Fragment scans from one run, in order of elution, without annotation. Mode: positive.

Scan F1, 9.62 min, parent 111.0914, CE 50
m/z (Th),I %
70.065,18
111.092,100

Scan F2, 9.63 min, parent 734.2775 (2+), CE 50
m/z (Th),I %
162.435,7
179.611,8
220.749,8
239.106,100
277.052,55
295.064,11
318.078,11
515.152,73

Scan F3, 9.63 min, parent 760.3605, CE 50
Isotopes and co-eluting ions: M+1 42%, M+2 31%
m/z (Th),I %
109.040,23
126.037,23
233.296,28
239.106,74
283.071,100
284.072,64

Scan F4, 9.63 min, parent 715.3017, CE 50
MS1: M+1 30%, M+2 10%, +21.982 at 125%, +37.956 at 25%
m/z (Th),I %
131.118,11
148.904,12
239.106,100
240.110,51
241.103,39

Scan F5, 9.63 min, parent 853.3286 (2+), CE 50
m/z (Th),I %
151.240,7
239.106,100
277.061,46
515.150,19
548.777,6

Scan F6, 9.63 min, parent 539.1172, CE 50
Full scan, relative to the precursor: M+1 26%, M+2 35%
m/z (Th),I %
111.104,4
128.095,16
165.856,5
270.971,11
299.005,7
301.018,100
342.048,5
539.117,14

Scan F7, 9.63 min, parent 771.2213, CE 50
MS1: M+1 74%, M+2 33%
m/z (Th),I %
145.107,9
295.027,16
296.025,57
297.021,100
298.023,63
535.120,18
536.121,34
559.279,10
589.121,10

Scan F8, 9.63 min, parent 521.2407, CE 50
m/z (Th),I %
140.234,12
200.678,10
228.425,11
272.478,10
283.070,100
301.756,10

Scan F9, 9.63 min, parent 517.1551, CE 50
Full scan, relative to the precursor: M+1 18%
m/z (Th),I %
72.626,96
85.696,87
149.445,96
202.079,90
279.059,100
456.054,88

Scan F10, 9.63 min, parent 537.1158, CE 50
m/z (Th),I %
77.048,9
238.965,9
294.309,8
297.023,37
298.021,17
299.016,100
537.116,10

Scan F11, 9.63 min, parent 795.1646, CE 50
m/z (Th),I %
88.946,92
289.801,100
348.179,97
557.107,98

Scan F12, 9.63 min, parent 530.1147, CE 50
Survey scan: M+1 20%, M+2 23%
m/z (Th),I %
83.103,36
157.119,36
157.134,96
241.887,31
262.008,78
293.025,67
295.024,100

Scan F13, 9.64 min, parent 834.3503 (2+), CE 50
m/z (Th),I %
164.233,5
171.376,5
228.413,5
239.106,100
269.820,5
382.986,6
385.467,5
445.636,4
972.248,5

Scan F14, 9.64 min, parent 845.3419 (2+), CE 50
m/z (Th),I %
228.429,11
239.106,100
261.087,84
278.945,13
304.679,10
499.177,10
626.025,9
658.546,10
1006.327,10

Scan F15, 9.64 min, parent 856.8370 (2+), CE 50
m/z (Th),I %
167.248,15
222.372,14
239.104,20
261.087,100
278.375,15
608.957,17
902.512,15
929.724,15

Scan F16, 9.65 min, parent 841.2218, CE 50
m/z (Th),I %
96.844,78
105.260,73
182.556,74
228.426,100

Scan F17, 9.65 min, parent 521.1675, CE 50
m/z (Th),I %
150.142,18
283.009,19
283.070,100
405.854,18

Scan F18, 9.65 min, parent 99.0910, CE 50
m/z (Th),I %
45.061,84
47.979,95
51.723,99
55.506,90
91.413,100

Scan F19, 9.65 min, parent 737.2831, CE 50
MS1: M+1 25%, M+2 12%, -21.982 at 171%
m/z (Th),I %
157.133,4
261.088,100

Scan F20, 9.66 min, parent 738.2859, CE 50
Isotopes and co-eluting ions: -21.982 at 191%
m/z (Th),I %
157.134,4
261.088,100
262.091,45

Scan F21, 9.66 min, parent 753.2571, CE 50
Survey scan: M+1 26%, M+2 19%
m/z (Th),I %
277.061,100
515.150,8

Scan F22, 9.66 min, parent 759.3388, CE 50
m/z (Th),I %
90.875,14
108.004,13
126.082,12
149.844,13
154.081,14
175.901,15
239.105,23
283.070,100
734.600,14

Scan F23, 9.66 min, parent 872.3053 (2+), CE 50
m/z (Th),I %
228.425,19
277.061,100
290.818,18
351.585,22
633.553,19
941.135,20

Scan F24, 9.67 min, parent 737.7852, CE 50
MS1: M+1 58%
m/z (Th),I %
157.133,4
261.088,100
262.090,6

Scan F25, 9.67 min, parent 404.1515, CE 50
m/z (Th),I %
100.907,8
131.117,13
236.861,8
239.106,100
249.986,7

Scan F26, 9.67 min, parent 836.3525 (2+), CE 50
m/z (Th),I %
200.454,12
239.106,100
486.783,13
1578.266,14

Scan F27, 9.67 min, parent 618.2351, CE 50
m/z (Th),I %
98.002,84
119.650,86
141.536,100
160.250,91
289.935,76
535.596,95

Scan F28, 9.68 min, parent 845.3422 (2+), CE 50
m/z (Th),I %
219.963,21
239.107,100
261.088,79
625.202,23
962.095,19

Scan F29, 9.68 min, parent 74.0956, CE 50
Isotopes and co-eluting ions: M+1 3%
m/z (Th),I %
46.065,11
56.049,1
57.033,1
57.070,1
74.096,100

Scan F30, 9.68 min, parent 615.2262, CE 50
m/z (Th),I %
85.024,26
131.118,27
239.106,100
277.054,63
515.147,54

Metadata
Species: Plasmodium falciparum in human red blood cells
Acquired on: Thermo Orbitrap Exploris 240
Health: infected
Strain: PfD7-GFP
Material: red blood cells
Treatment: vehicle (DMSO)
Time: 12 h
Sample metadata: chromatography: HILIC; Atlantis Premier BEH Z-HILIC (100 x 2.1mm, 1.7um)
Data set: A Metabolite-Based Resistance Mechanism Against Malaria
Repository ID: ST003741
